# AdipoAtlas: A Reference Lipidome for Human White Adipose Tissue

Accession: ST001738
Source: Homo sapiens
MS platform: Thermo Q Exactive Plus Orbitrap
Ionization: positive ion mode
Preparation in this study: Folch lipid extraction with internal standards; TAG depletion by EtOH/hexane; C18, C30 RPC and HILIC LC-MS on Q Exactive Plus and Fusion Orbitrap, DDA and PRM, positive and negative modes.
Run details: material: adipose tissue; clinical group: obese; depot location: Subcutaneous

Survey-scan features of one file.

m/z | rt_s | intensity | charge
177.981 | 260 | 1.5e6 | -
162.969 | 260 | 6.6e5 | -
313.321 | 262 | 8.5e5 | -
222.055 | 262 | 7.3e5 | -
398.363 | 262 | 7.0e5 | -
218.140 | 262 | 6.5e5 | -
223.064 | 262 | 4.5e5 | -
161.082 | 264 | 1.6e6 | -
165.077 | 264 | 1.5e6 | 1
175.098 | 264 | 9.8e5 | -
177.077 | 264 | 4.5e5 | -
540.375 | 265 | 8.9e5 | 1
298.347 | 265 | 6.7e5 | -
405.214 | 265 | 5.5e5 | -
653.427 | 265 | 4.9e5 | -
545.330 | 265 | 4.7e5 | -
176.023 | 266 | 1.9e6 | -
176.983 | 266 | 6.9e5 | -
165.051 | 266 | 3.4e6 | -
372.347 | 266 | 3.3e6 | 1
158.973 | 266 | 2.5e6 | -
183.062 | 266 | 2.4e6 | 1
202.994 | 266 | 1.9e6 | -
231.116 | 266 | 1.4e6 | -
217.050 | 266 | 1.2e6 | -
201.072 | 266 | 1.2e6 | 1
193.986 | 266 | 1.1e6 | -
675.440 | 266 | 1.0e6 | -
697.453 | 266 | 9.7e5 | -
162.969 | 266 | 8.4e5 | -
161.968 | 266 | 8.2e5 | -
304.300 | 266 | 5.4e5 | -
297.991 | 266 | 5.3e5 | -
377.233 | 266 | 4.8e5 | 2
177.055 | 266 | 4.5e5 | -
222.005 | 268 | 5.9e5 | -
204.196 | 269 | 7.2e5 | -
367.275 | 269 | 5.4e5 | -
200.237 | 269 | 4.6e5 | -
202.180 | 270 | 1.6e6 | 1
